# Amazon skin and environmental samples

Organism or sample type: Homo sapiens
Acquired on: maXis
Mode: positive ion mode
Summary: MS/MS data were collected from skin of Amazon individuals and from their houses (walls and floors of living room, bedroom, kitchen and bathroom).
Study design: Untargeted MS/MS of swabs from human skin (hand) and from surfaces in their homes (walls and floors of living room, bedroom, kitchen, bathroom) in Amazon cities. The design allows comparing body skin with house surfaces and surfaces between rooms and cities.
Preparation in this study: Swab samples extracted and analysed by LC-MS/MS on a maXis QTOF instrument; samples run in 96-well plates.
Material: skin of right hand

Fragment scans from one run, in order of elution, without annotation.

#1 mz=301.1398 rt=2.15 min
[102.098 ... 285, 123.117 ... 249, 161.067 ... 321, 177.970 ... 249, 181.084 ... 321, 197.058 ... 298, 211.146 ... 276, 212.034 ... 294, 225.141 ... 253, 233.106 ... 339, 239.238 ... 271, 241.182 ... 262, 255.005 ... 375, 271.096 ... 267, 276.262 ... 244, 284.206 ... 339, 291.142 ... 371, 301.138 ... 999]

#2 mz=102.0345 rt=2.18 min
[79.020 ... 999, 79.080 ... 33, 88.023 ... 617, 97.029 ... 459, 100.036 ... 294]

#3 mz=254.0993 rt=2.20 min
[97.068 ... 492, 100.076 ... 514, 111.078 ... 471, 123.119 ... 506, 171.097 ... 394, 172.094 ... 689, 181.081 ... 373, 185.032 ... 380, 189.095 ... 436, 195.070 ... 478, 196.099 ... 401, 196.130 ... 436, 209.198 ... 450, 213.068 ... 387, 219.206 ... 387, 223.153 ... 394, 226.153 ... 380, 254.097 ... 999]

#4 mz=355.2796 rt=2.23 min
[111.080 ... 457, 159.006 ... 345, 180.998 ... 429, 181.083 ... 331, 183.102 ... 851, 207.018 ... 352, 210.029 ... 380, 223.067 ... 450, 223.935 ... 457, 226.174 ... 331, 237.023 ... 401, 243.047 ... 387, 275.081 ... 443, 295.189 ... 464, 296.187 ... 394, 297.976 ... 373, 353.156 ... 352, 355.282 ... 999]

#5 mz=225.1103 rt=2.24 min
[97.969 ... 166, 100.048 ... 147, 108.079 ... 171, 123.119 ... 195, 127.077 ... 150, 127.112 ... 174, 141.960 ... 287, 153.092 ... 163, 181.084 ... 176, 182.038 ... 158, 182.988 ... 195, 183.099 ... 176, 184.102 ... 158, 189.130 ... 171, 202.026 ... 166, 207.092 ... 187, 208.152 ... 208, 225.110 ... 999]

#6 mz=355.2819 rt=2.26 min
[109.099 ... 201, 172.095 ... 230, 181.092 ... 222, 208.106 ... 210, 209.091 ... 259, 223.090 ... 255, 227.042 ... 206, 253.044 ... 206, 266.117 ... 300, 275.200 ... 206, 277.036 ... 218, 295.111 ... 230, 295.203 ... 263, 315.053 ... 218, 323.071 ... 243, 334.014 ... 267, 353.193 ... 214, 355.279 ... 999]

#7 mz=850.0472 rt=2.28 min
[228.909 ... 375, 256.964 ... 328, 273.773 ... 317, 349.995 ... 338, 430.919 ... 354, 446.516 ... 312, 465.101 ... 338, 501.162 ... 285, 502.494 ... 312, 531.475 ... 296, 539.188 ... 296, 563.945 ... 370, 563.963 ... 280, 570.798 ... 291, 685.048 ... 307, 742.824 ... 285, 807.994 ... 999, 850.050 ... 433]

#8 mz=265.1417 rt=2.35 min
[83.093 ... 238, 97.095 ... 178, 99.082 ... 218, 123.981 ... 208, 125.061 ... 218, 167.108 ... 201, 181.084 ... 205, 189.127 ... 218, 207.099 ... 215, 209.008 ... 184, 211.069 ... 191, 211.088 ... 265, 218.050 ... 215, 225.036 ... 215, 232.075 ... 332, 248.087 ... 188, 249.116 ... 194, 265.142 ... 999]

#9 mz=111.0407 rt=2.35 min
[97.031 ... 705, 99.014 ... 999, 100.010 ... 520, 100.033 ... 428, 101.105 ... 151]

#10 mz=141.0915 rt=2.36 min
[79.020 ... 500, 80.951 ... 291, 85.060 ... 268, 93.986 ... 470, 95.084 ... 529, 97.063 ... 805, 97.970 ... 626, 98.069 ... 350, 98.955 ... 291, 99.944 ... 328, 114.065 ... 298, 118.031 ... 432, 118.049 ... 522, 120.033 ... 425, 123.080 ... 455, 126.960 ... 425, 126.977 ... 380, 141.093 ... 999]

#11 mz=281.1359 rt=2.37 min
[95.051 ... 324, 97.069 ... 335, 143.072 ... 335, 149.023 ... 412, 150.024 ... 324, 167.037 ... 340, 180.101 ... 456, 182.019 ... 346, 184.984 ... 340, 205.123 ... 318, 206.004 ... 335, 213.019 ... 428, 223.092 ... 801, 229.029 ... 406, 249.090 ... 368, 263.094 ... 324, 265.141 ... 340, 281.134 ... 999]

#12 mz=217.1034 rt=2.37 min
[85.033 ... 254, 93.073 ... 261, 99.019 ... 332, 109.997 ... 242, 111.044 ... 234, 126.108 ... 258, 130.058 ... 258, 156.106 ... 246, 157.092 ... 398, 158.085 ... 277, 159.063 ... 246, 160.078 ... 246, 167.052 ... 293, 167.919 ... 289, 181.129 ... 347, 198.148 ... 433, 199.096 ... 258, 217.100 ... 999]

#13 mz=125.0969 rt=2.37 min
[81.069 ... 269, 97.062 ... 142, 106.989 ... 130, 107.085 ... 269, 108.090 ... 125, 125.098 ... 999]

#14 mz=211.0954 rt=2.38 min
[85.064 ... 348, 101.057 ... 280, 111.078 ... 321, 125.983 ... 247, 146.026 ... 362, 165.059 ... 330, 167.077 ... 321, 169.052 ... 486, 169.132 ... 445, 175.154 ... 321, 187.093 ... 325, 192.096 ... 293, 192.138 ... 289, 193.122 ... 545, 195.115 ... 243, 200.075 ... 371, 202.068 ... 284, 211.093 ... 999]

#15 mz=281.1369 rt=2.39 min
[87.044 ... 299, 96.091 ... 443, 124.049 ... 379, 125.057 ... 379, 149.020 ... 315, 159.076 ... 347, 167.036 ... 374, 167.138 ... 320, 170.061 ... 331, 172.066 ... 310, 181.105 ... 449, 185.049 ... 299, 206.058 ... 326, 239.087 ... 299, 251.084 ... 310, 262.073 ... 374, 265.149 ... 395, 281.134 ... 999]

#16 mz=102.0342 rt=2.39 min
[79.020 ... 999, 79.094 ... 64, 84.961 ... 267, 88.022 ... 775, 100.036 ... 331]

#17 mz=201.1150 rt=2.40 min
[76.039 ... 573, 107.081 ... 582, 116.968 ... 539, 117.093 ... 530, 121.104 ... 547, 137.135 ... 617, 138.043 ... 521, 141.096 ... 530, 142.122 ... 495, 154.089 ... 573, 156.139 ... 964, 158.117 ... 582, 160.053 ... 513, 165.020 ... 547, 180.090 ... 712, 182.129 ... 513, 183.102 ... 999, 184.103 ... 556]

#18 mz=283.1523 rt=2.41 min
[87.102 ... 126, 90.058 ... 143, 97.027 ... 115, 116.073 ... 154, 166.023 ... 130, 194.064 ... 141, 206.058 ... 117, 223.095 ... 166, 223.134 ... 196, 242.171 ... 117, 246.116 ... 176, 247.247 ... 117, 257.066 ... 170, 265.142 ... 220, 267.165 ... 119, 281.130 ... 154, 281.152 ... 135, 283.150 ... 999]

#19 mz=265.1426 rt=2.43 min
[81.072 ... 204, 86.097 ... 204, 95.092 ... 210, 107.073 ... 318, 113.063 ... 223, 121.109 ... 204, 139.078 ... 216, 153.019 ... 194, 153.106 ... 270, 156.989 ... 210, 177.099 ... 216, 189.048 ... 210, 209.100 ... 197, 209.129 ... 220, 210.076 ... 242, 224.125 ... 220, 249.117 ... 315, 265.139 ... 999]

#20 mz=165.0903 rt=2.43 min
[85.036 ... 193, 98.979 ... 249, 107.053 ... 295, 109.047 ... 189, 114.039 ... 253, 117.072 ... 258, 120.070 ... 193, 123.057 ... 249, 123.084 ... 635, 124.085 ... 212, 133.027 ... 281, 133.057 ... 281, 134.951 ... 189, 145.072 ... 207, 148.972 ... 193, 149.022 ... 285, 154.061 ... 267, 165.089 ... 999]

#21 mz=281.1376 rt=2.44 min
[115.037 ... 205, 125.097 ... 202, 133.011 ... 195, 149.023 ... 251, 150.026 ... 416, 164.039 ... 205, 187.066 ... 195, 189.048 ... 192, 190.977 ... 202, 193.076 ... 245, 223.094 ... 202, 224.989 ... 199, 227.102 ... 211, 249.138 ... 199, 251.085 ... 298, 259.078 ... 248, 263.087 ... 208, 281.134 ... 999]

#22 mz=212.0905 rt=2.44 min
[97.064 ... 339, 99.044 ... 333, 101.025 ... 386, 109.070 ... 479, 113.092 ... 345, 121.039 ... 456, 124.038 ... 485, 133.071 ... 333, 135.078 ... 380, 147.078 ... 391, 154.069 ... 339, 163.075 ... 561, 165.100 ... 391, 167.071 ... 614, 169.132 ... 356, 181.080 ... 631, 195.103 ... 345, 212.090 ... 999]

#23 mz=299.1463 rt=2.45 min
[89.059 ... 453, 99.048 ... 393, 167.067 ... 349, 181.079 ... 377, 183.066 ... 360, 187.121 ... 388, 233.067 ... 502, 237.102 ... 339, 239.007 ... 377, 239.238 ... 388, 247.187 ... 426, 257.054 ... 437, 257.248 ... 780, 263.126 ... 453, 269.148 ... 399, 272.902 ... 366, 283.176 ... 568, 299.145 ... 999]

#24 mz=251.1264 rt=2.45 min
[86.096 ... 101, 95.047 ... 80, 118.093 ... 117, 119.048 ... 117, 140.049 ... 85, 141.093 ... 99, 161.121 ... 80, 191.123 ... 90, 206.195 ... 80, 211.022 ... 84, 211.103 ... 93, 217.145 ... 79, 227.039 ... 84, 233.079 ... 101, 235.089 ... 93, 235.135 ... 106, 244.114 ... 109, 251.125 ... 999]

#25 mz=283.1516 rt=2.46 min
[97.066 ... 115, 103.078 ... 115, 108.050 ... 121, 141.091 ... 116, 167.108 ... 100, 183.101 ... 100, 191.021 ... 100, 193.035 ... 110, 209.123 ... 120, 223.097 ... 239, 239.158 ... 116, 261.105 ... 101, 265.139 ... 150, 269.149 ... 103, 272.134 ... 101, 274.149 ... 108, 276.031 ... 125, 283.152 ... 999]

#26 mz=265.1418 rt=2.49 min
[108.088 ... 152, 139.077 ... 126, 147.121 ... 140, 153.167 ... 152, 159.076 ... 130, 162.986 ... 122, 175.073 ... 140, 179.025 ... 130, 180.958 ... 122, 187.061 ... 124, 209.048 ... 158, 211.062 ... 140, 231.056 ... 122, 235.089 ... 144, 247.132 ... 276, 249.109 ... 128, 256.060 ... 154, 265.144 ... 999]

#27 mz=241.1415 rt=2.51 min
[100.048 ... 327, 109.063 ... 298, 121.065 ... 293, 133.073 ... 380, 143.108 ... 293, 147.116 ... 293, 164.115 ... 293, 165.101 ... 298, 171.105 ... 322, 181.047 ... 519, 182.064 ... 346, 183.108 ... 327, 195.134 ... 322, 207.142 ... 380, 211.082 ... 341, 221.088 ... 293, 223.100 ... 355, 241.140 ... 999]

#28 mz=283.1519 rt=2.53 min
[97.031 ... 103, 136.011 ... 99, 177.117 ... 133, 178.074 ... 99, 197.066 ... 132, 197.097 ... 102, 221.049 ... 136, 223.091 ... 150, 239.111 ... 109, 239.145 ... 99, 246.141 ... 108, 251.093 ... 120, 255.075 ... 103, 265.142 ... 142, 266.154 ... 103, 267.161 ... 138, 267.192 ... 114, 283.153 ... 999]

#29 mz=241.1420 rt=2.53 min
[108.092 ... 201, 125.097 ... 201, 129.052 ... 334, 133.101 ... 237, 156.096 ... 234, 158.084 ... 224, 163.108 ... 204, 169.093 ... 250, 175.083 ... 214, 177.130 ... 195, 183.066 ... 221, 183.096 ... 234, 186.107 ... 240, 205.052 ... 224, 222.094 ... 204, 223.114 ... 217, 229.072 ... 198, 241.140 ... 999]

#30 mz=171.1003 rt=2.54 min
[79.002 ... 159, 107.085 ... 178, 125.094 ... 173, 126.092 ... 157, 127.036 ... 205, 128.006 ... 189, 128.096 ... 200, 139.049 ... 162, 142.061 ... 211, 148.056 ... 186, 153.094 ... 232, 155.072 ... 175, 155.101 ... 149, 159.067 ... 146, 160.068 ... 165, 166.097 ... 159, 168.079 ... 189, 171.101 ... 999]

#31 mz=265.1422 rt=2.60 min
[87.048 ... 167, 135.077 ... 145, 139.079 ... 174, 143.103 ... 136, 145.064 ... 154, 145.098 ... 147, 147.083 ... 141, 149.102 ... 141, 160.055 ... 147, 163.118 ... 136, 167.107 ... 220, 185.078 ... 161, 193.093 ... 370, 207.101 ... 275, 230.153 ... 141, 234.093 ... 163, 249.110 ... 180, 265.141 ... 999]

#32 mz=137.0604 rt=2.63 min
[81.074 ... 260, 91.055 ... 187, 95.929 ... 187, 97.066 ... 324, 118.070 ... 379, 121.089 ... 196, 122.038 ... 319, 122.075 ... 269, 124.051 ... 237, 137.061 ... 999]

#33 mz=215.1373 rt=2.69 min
[95.050 ... 83, 96.089 ... 66, 98.028 ... 86, 111.082 ... 84, 130.088 ... 83, 137.097 ... 67, 138.061 ... 76, 141.051 ... 74, 151.090 ... 73, 155.106 ... 205, 172.133 ... 113, 173.081 ... 66, 179.070 ... 76, 183.029 ... 72, 194.089 ... 72, 196.094 ... 73, 198.147 ... 184, 215.138 ... 999]

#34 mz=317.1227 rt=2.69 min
[95.049 ... 383, 133.105 ... 348, 156.004 ... 338, 167.072 ... 497, 194.057 ... 442, 195.088 ... 363, 197.078 ... 606, 199.042 ... 338, 217.033 ... 353, 227.135 ... 462, 239.136 ... 383, 242.106 ... 328, 253.088 ... 358, 263.093 ... 999, 265.149 ... 661, 282.107 ... 502, 283.101 ... 467, 283.153 ... 567]

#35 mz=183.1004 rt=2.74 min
[83.050 ... 204, 84.078 ... 213, 97.037 ... 210, 97.969 ... 346, 99.086 ... 275, 105.071 ... 198, 115.052 ... 226, 123.081 ... 288, 125.062 ... 204, 128.143 ... 204, 141.958 ... 365, 143.005 ... 213, 154.061 ... 250, 155.107 ... 356, 159.972 ... 365, 160.040 ... 223, 166.094 ... 322, 183.100 ... 999]

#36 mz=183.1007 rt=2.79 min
[97.068 ... 274, 97.968 ... 298, 107.085 ... 212, 115.964 ... 197, 123.045 ... 301, 123.083 ... 384, 123.965 ... 194, 132.043 ... 212, 137.101 ... 209, 141.957 ... 452, 147.101 ... 197, 152.037 ... 234, 154.061 ... 409, 155.071 ... 378, 159.970 ... 344, 163.057 ... 215, 167.107 ... 215, 183.100 ... 999]

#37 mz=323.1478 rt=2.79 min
[97.064 ... 280, 97.105 ... 298, 127.079 ... 255, 143.106 ... 227, 151.076 ... 251, 161.061 ... 223, 185.046 ... 262, 198.089 ... 220, 199.098 ... 262, 215.122 ... 220, 217.083 ... 326, 225.102 ... 230, 235.093 ... 220, 263.242 ... 266, 305.136 ... 358, 307.149 ... 234, 317.167 ... 227, 323.144 ... 999]

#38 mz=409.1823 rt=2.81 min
[127.041 ... 262, 140.073 ... 266, 156.029 ... 277, 181.089 ... 266, 197.061 ... 262, 197.083 ... 414, 207.064 ... 254, 211.095 ... 300, 225.113 ... 422, 228.152 ... 300, 247.099 ... 251, 269.054 ... 300, 308.241 ... 266, 353.137 ... 357, 397.188 ... 254, 407.186 ... 919, 407.237 ... 254, 409.180 ... 999]

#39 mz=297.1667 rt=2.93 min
[97.099 ... 207, 99.045 ... 154, 132.053 ... 154, 147.044 ... 158, 150.105 ... 177, 163.075 ... 188, 173.095 ... 219, 180.144 ... 156, 239.089 ... 175, 239.229 ... 293, 239.250 ... 156, 257.250 ... 327, 267.085 ... 242, 279.082 ... 173, 279.163 ... 200, 281.151 ... 156, 284.071 ... 188, 297.168 ... 999]

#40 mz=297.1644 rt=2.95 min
[75.030 ... 229, 107.048 ... 259, 132.057 ... 225, 133.086 ... 269, 149.134 ... 225, 179.983 ... 279, 195.104 ... 410, 209.048 ... 229, 218.083 ... 229, 219.142 ... 286, 257.247 ... 854, 258.085 ... 387, 263.168 ... 239, 268.121 ... 259, 273.070 ... 246, 279.135 ... 427, 279.208 ... 242, 297.166 ... 999]

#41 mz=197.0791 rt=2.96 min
[98.006 ... 416, 107.085 ... 463, 118.067 ... 409, 119.091 ... 570, 125.097 ... 476, 138.101 ... 456, 145.024 ... 449, 153.092 ... 389, 156.144 ... 691, 173.061 ... 396, 177.088 ... 396, 178.132 ... 597, 180.105 ... 570, 181.127 ... 463, 185.051 ... 771, 187.062 ... 456, 187.238 ... 456, 197.080 ... 999]

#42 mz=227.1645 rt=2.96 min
[83.055 ... 190, 99.044 ... 202, 109.102 ... 321, 123.082 ... 252, 127.075 ... 230, 127.112 ... 478, 133.101 ... 169, 141.096 ... 240, 151.111 ... 525, 153.092 ... 258, 163.113 ... 212, 167.143 ... 218, 173.134 ... 226, 191.143 ... 216, 209.153 ... 999, 210.155 ... 418, 211.133 ... 190, 227.167 ... 638]

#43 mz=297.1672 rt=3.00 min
[95.084 ... 273, 121.101 ... 180, 124.076 ... 288, 127.117 ... 180, 137.075 ... 183, 161.068 ... 198, 191.079 ... 185, 211.072 ... 346, 221.239 ... 193, 225.096 ... 183, 227.057 ... 180, 235.095 ... 175, 239.243 ... 340, 257.245 ... 518, 279.136 ... 298, 289.147 ... 180, 295.160 ... 356, 297.166 ... 999]

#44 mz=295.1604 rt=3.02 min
[96.086 ... 140, 117.072 ... 155, 121.040 ... 129, 139.050 ... 500, 147.118 ... 131, 167.149 ... 131, 174.075 ... 150, 211.074 ... 473, 217.093 ... 135, 237.097 ... 144, 248.163 ... 153, 252.134 ... 155, 254.307 ... 135, 277.142 ... 163, 279.144 ... 204, 281.104 ... 131, 293.142 ... 193, 295.161 ... 999]

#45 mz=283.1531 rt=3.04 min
[97.066 ... 225, 137.068 ... 255, 149.139 ... 271, 172.136 ... 310, 177.095 ... 268, 186.113 ... 353, 191.116 ... 261, 194.089 ... 290, 205.121 ... 327, 207.101 ... 281, 211.105 ... 251, 223.129 ... 353, 224.131 ... 222, 249.148 ... 268, 265.141 ... 372, 266.147 ... 310, 266.174 ... 261, 283.151 ... 999]

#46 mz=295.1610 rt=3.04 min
[107.046 ... 143, 121.043 ... 147, 121.103 ... 145, 125.062 ... 288, 125.083 ... 141, 133.066 ... 245, 139.050 ... 438, 161.098 ... 224, 197.133 ... 163, 211.074 ... 190, 215.054 ... 218, 215.090 ... 141, 217.091 ... 198, 235.132 ... 153, 237.115 ... 235, 253.103 ... 151, 279.139 ... 147, 295.162 ... 999]

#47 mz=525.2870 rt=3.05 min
[137.058 ... 111, 181.050 ... 345, 189.091 ... 84, 219.102 ... 429, 220.072 ... 102, 220.105 ... 132, 249.111 ... 76, 265.143 ... 144, 267.156 ... 394, 268.163 ... 76, 281.142 ... 111, 283.148 ... 142, 307.111 ... 219, 311.148 ... 89, 327.158 ... 105, 343.104 ... 78, 523.299 ... 89, 525.287 ... 999]

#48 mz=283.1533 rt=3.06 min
[99.047 ... 131, 105.068 ... 157, 109.063 ... 145, 123.081 ... 157, 143.070 ... 170, 155.108 ... 163, 172.136 ... 124, 183.066 ... 116, 205.124 ... 170, 207.099 ... 155, 229.126 ... 121, 233.106 ... 118, 233.152 ... 137, 247.135 ... 140, 265.143 ... 300, 265.181 ... 119, 281.135 ... 119, 283.151 ... 999]

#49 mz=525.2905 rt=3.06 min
[169.042 ... 64, 181.050 ... 200, 185.081 ... 84, 199.061 ... 74, 219.104 ... 200, 220.104 ... 77, 238.076 ... 82, 239.080 ... 91, 265.140 ... 110, 267.156 ... 367, 281.135 ... 116, 282.136 ... 75, 283.150 ... 63, 307.112 ... 271, 309.168 ... 80, 325.154 ... 60, 327.156 ... 65, 525.286 ... 999]

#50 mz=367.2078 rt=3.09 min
[129.090 ... 85, 147.119 ... 90, 158.130 ... 100, 168.104 ... 88, 185.116 ... 156, 189.095 ... 96, 193.168 ... 86, 218.127 ... 119, 220.066 ... 125, 236.143 ... 168, 253.126 ... 90, 263.142 ... 88, 299.085 ... 124, 323.121 ... 107, 349.188 ... 143, 364.198 ... 127, 365.195 ... 187, 367.210 ... 999]

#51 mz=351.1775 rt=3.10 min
[139.056 ... 193, 151.099 ... 464, 153.093 ... 268, 166.064 ... 190, 167.110 ... 210, 172.058 ... 212, 185.131 ... 188, 202.108 ... 182, 205.075 ... 196, 234.091 ... 185, 250.115 ... 317, 250.147 ... 212, 270.138 ... 221, 288.107 ... 182, 335.680 ... 204, 339.230 ... 185, 349.165 ... 389, 351.180 ... 999]

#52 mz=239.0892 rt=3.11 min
[83.084 ... 86, 109.065 ... 75, 120.083 ... 196, 122.029 ... 77, 123.080 ... 100, 125.094 ... 146, 133.105 ... 80, 137.133 ... 79, 143.005 ... 76, 153.090 ... 82, 155.030 ... 80, 164.013 ... 77, 169.003 ... 78, 171.071 ... 88, 192.099 ... 94, 197.117 ... 80, 229.057 ... 89, 239.088 ... 999]

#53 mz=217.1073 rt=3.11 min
[99.082 ... 80, 101.062 ... 82, 111.043 ... 210, 111.122 ... 73, 139.112 ... 186, 141.089 ... 73, 155.070 ... 217, 157.121 ... 196, 166.054 ... 75, 173.081 ... 569, 174.153 ... 79, 179.056 ... 87, 195.093 ... 91, 199.104 ... 87, 199.137 ... 76, 201.107 ... 155, 209.025 ... 79, 217.105 ... 999]

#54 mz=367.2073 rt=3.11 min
[136.078 ... 158, 191.054 ... 139, 191.138 ... 142, 201.128 ... 144, 218.134 ... 202, 220.113 ... 127, 236.139 ... 349, 285.115 ... 171, 309.174 ... 153, 310.165 ... 135, 337.128 ... 134, 349.199 ... 134, 349.232 ... 166, 351.211 ... 132, 352.215 ... 165, 365.145 ... 166, 365.185 ... 155, 367.208 ... 999]

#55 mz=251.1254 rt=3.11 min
[113.058 ... 235, 119.091 ... 210, 121.063 ... 268, 133.102 ... 248, 136.060 ... 210, 137.098 ... 419, 141.055 ... 213, 153.093 ... 213, 161.045 ... 216, 162.097 ... 216, 165.123 ... 206, 179.158 ... 242, 207.101 ... 322, 233.150 ... 351, 234.112 ... 216, 235.156 ... 313, 242.116 ... 219, 251.123 ... 999]

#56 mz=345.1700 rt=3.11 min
[86.098 ... 117, 136.076 ... 121, 137.060 ... 307, 139.114 ... 128, 143.107 ... 163, 151.075 ... 148, 163.077 ... 293, 177.091 ... 135, 181.050 ... 999, 182.049 ... 323, 185.114 ... 169, 185.166 ... 144, 198.181 ... 138, 213.159 ... 121, 221.121 ... 288, 291.194 ... 145, 293.169 ... 137, 343.156 ... 144]

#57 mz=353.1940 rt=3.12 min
[95.087 ... 226, 167.108 ... 246, 175.078 ... 303, 193.024 ... 223, 218.142 ... 276, 219.017 ... 323, 239.084 ... 293, 262.169 ... 256, 277.142 ... 263, 293.136 ... 236, 295.190 ... 260, 310.088 ... 256, 319.183 ... 226, 334.123 ... 233, 336.179 ... 323, 351.136 ... 310, 351.178 ... 762, 353.192 ... 999]

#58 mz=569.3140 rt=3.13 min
[177.133 ... 117, 211.098 ... 162, 265.147 ... 126, 267.158 ... 171, 285.131 ... 132, 291.123 ... 135, 307.110 ... 101, 307.154 ... 107, 308.155 ... 104, 309.169 ... 162, 311.187 ... 89, 323.147 ... 154, 324.143 ... 87, 325.197 ... 164, 369.228 ... 121, 387.145 ... 112, 561.795 ... 88, 569.316 ... 999]

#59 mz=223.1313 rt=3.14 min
[99.044 ... 540, 123.077 ... 481, 125.068 ... 570, 125.103 ... 488, 137.042 ... 474, 141.055 ... 488, 165.094 ... 999, 170.061 ... 466, 190.099 ... 562, 198.145 ... 718, 201.091 ... 466, 203.123 ... 451, 205.089 ... 466, 206.158 ... 481, 207.105 ... 459, 207.139 ... 843, 212.100 ... 481, 223.129 ... 807]

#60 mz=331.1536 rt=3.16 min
[109.066 ... 474, 123.079 ... 484, 125.098 ... 515, 137.061 ... 429, 149.099 ... 383, 151.075 ... 999, 151.100 ... 444, 167.065 ... 409, 171.141 ... 550, 176.060 ... 399, 207.101 ... 504, 255.100 ... 379, 276.199 ... 484, 287.127 ... 454, 311.121 ... 500, 311.180 ... 389, 313.141 ... 464, 331.149 ... 525]

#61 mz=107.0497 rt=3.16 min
[83.014 ... 27, 107.050 ... 999]

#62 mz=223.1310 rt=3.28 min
[93.071 ... 104, 109.101 ... 113, 117.044 ... 88, 121.100 ... 91, 123.084 ... 91, 137.097 ... 107, 158.067 ... 96, 163.112 ... 98, 167.106 ... 125, 173.050 ... 94, 183.061 ... 93, 191.071 ... 97, 203.078 ... 109, 205.086 ... 113, 205.120 ... 98, 206.095 ... 96, 207.139 ... 219, 223.131 ... 999]

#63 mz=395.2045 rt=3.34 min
[111.083 ... 31, 127.076 ... 49, 167.069 ... 50, 169.028 ... 34, 180.050 ... 33, 193.122 ... 32, 196.077 ... 35, 205.083 ... 44, 209.072 ... 33, 235.129 ... 70, 236.127 ... 32, 245.072 ... 34, 277.182 ... 37, 287.055 ... 33, 370.160 ... 39, 378.236 ... 37, 393.189 ... 64, 395.205 ... 999]

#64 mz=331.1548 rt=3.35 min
[95.088 ... 452, 99.046 ... 820, 109.063 ... 647, 113.075 ... 452, 151.076 ... 999, 151.110 ... 468, 155.109 ... 468, 161.134 ... 426, 176.079 ... 541, 189.091 ... 568, 210.076 ... 426, 223.067 ... 463, 225.090 ... 694, 255.099 ... 510, 263.076 ... 547, 285.111 ... 463, 287.127 ... 484, 331.150 ... 620]

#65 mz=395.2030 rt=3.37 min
[141.093 ... 136, 145.098 ... 185, 154.047 ... 130, 175.125 ... 160, 207.102 ... 191, 209.047 ... 144, 226.105 ... 149, 227.058 ... 164, 239.135 ... 155, 258.084 ... 138, 319.220 ... 138, 327.107 ... 153, 333.313 ... 164, 356.140 ... 189, 377.326 ... 140, 393.189 ... 414, 393.231 ... 196, 395.204 ... 999]

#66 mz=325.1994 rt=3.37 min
[83.050 ... 205, 99.042 ... 267, 123.041 ... 160, 133.064 ... 207, 143.093 ... 165, 207.137 ... 201, 251.200 ... 231, 265.197 ... 156, 267.263 ... 160, 273.178 ... 211, 278.195 ... 169, 285.276 ... 183, 289.183 ... 197, 291.194 ... 303, 307.121 ... 177, 323.145 ... 177, 323.173 ... 193, 325.197 ... 999]

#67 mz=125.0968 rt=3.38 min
[81.004 ... 220, 84.957 ... 180, 97.103 ... 216, 107.082 ... 292, 107.100 ... 99, 110.041 ... 211, 113.020 ... 266, 125.094 ... 999]

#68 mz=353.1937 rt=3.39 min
[143.087 ... 188, 151.070 ... 173, 153.093 ... 229, 164.023 ... 183, 165.059 ... 198, 179.106 ... 186, 218.144 ... 188, 228.119 ... 178, 277.149 ... 272, 293.188 ... 186, 321.166 ... 183, 323.144 ... 178, 334.206 ... 254, 335.145 ... 214, 335.191 ... 239, 351.183 ... 506, 351.217 ... 267, 353.195 ... 999]

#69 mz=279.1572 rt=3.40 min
[99.048 ... 361, 107.050 ... 308, 147.083 ... 357, 149.024 ... 999, 177.085 ... 339, 179.056 ... 308, 183.070 ... 330, 183.141 ... 321, 187.082 ... 312, 202.142 ... 352, 205.084 ... 387, 211.062 ... 357, 219.106 ... 361, 243.154 ... 330, 257.137 ... 308, 258.083 ... 471, 267.084 ... 475, 279.160 ... 700]

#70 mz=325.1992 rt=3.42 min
[99.043 ... 164, 165.074 ... 91, 172.092 ... 84, 178.129 ... 94, 185.124 ... 89, 209.152 ... 108, 223.101 ... 113, 223.144 ... 84, 230.099 ... 96, 242.121 ... 90, 251.998 ... 98, 257.092 ... 89, 267.274 ... 90, 291.193 ... 122, 292.086 ... 88, 309.205 ... 127, 323.180 ... 138, 325.198 ... 999]

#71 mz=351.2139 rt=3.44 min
[109.034 ... 117, 113.058 ... 112, 119.050 ... 104, 129.094 ... 126, 149.097 ... 114, 223.136 ... 123, 231.137 ... 91, 235.092 ... 116, 237.109 ... 94, 244.164 ... 100, 251.125 ... 152, 267.163 ... 95, 277.142 ... 130, 315.194 ... 121, 333.169 ... 103, 333.200 ... 147, 349.198 ... 131, 351.216 ... 999]

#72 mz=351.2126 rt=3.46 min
[157.099 ... 96, 179.104 ... 85, 181.088 ... 85, 213.173 ... 92, 223.130 ... 89, 225.045 ... 86, 233.106 ... 84, 235.092 ... 100, 258.080 ... 88, 264.123 ... 82, 293.167 ... 135, 307.151 ... 109, 333.184 ... 100, 334.214 ... 142, 335.217 ... 148, 349.158 ... 141, 349.198 ... 165, 351.213 ... 999]

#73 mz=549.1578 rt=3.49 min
[119.089 ... 65, 176.084 ... 71, 181.049 ... 98, 209.116 ... 90, 236.063 ... 68, 266.081 ... 68, 267.158 ... 108, 279.156 ... 68, 282.192 ... 74, 288.053 ... 65, 289.144 ... 83, 299.206 ... 67, 321.163 ... 77, 349.093 ... 71, 381.137 ... 70, 530.293 ... 67, 547.247 ... 69, 549.159 ... 999]

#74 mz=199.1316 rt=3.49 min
[93.067 ... 236, 112.989 ... 217, 121.104 ... 492, 124.078 ... 225, 135.113 ... 240, 147.116 ... 287, 157.069 ... 236, 158.966 ... 240, 171.030 ... 213, 171.069 ... 248, 171.930 ... 240, 179.086 ... 298, 180.093 ... 240, 182.156 ... 221, 187.069 ... 252, 194.934 ... 256, 195.093 ... 279, 199.131 ... 999]
